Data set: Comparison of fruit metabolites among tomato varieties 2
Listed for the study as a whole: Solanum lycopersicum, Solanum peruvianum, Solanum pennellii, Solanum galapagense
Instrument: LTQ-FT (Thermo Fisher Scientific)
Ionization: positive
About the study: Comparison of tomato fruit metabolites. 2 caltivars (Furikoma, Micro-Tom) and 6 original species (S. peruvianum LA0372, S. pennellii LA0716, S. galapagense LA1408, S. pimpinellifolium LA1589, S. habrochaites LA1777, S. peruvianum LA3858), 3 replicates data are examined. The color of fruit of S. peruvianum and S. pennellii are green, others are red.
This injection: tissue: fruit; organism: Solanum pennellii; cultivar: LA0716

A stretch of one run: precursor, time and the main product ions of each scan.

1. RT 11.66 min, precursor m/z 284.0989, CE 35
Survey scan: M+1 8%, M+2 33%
152.0693;100%

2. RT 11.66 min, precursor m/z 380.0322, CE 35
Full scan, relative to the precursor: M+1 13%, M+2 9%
311.9591;100%

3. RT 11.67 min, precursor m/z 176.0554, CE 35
130.0728;39%, 158.0142;100%

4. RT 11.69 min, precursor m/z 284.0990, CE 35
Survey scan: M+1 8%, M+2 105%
152.0719;100%

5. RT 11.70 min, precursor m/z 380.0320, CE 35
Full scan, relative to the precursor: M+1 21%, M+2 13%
311.9642;100%

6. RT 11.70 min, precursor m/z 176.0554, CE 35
130.1558;38%, 158.0296;100%

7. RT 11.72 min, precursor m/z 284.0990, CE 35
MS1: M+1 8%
152.0474;100%

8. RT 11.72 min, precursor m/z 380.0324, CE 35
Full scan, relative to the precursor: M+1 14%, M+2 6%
311.9263;100%

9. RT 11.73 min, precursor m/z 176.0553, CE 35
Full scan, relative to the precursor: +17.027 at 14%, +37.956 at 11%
130.0825;36%, 158.0241;100%

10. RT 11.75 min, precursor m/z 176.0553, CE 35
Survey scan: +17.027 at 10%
130.1051;34%, 158.0101;100%

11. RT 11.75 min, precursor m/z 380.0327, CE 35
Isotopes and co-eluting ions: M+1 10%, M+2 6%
311.9858;100%

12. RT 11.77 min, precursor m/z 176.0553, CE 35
130.1021;34%, 158.0162;100%
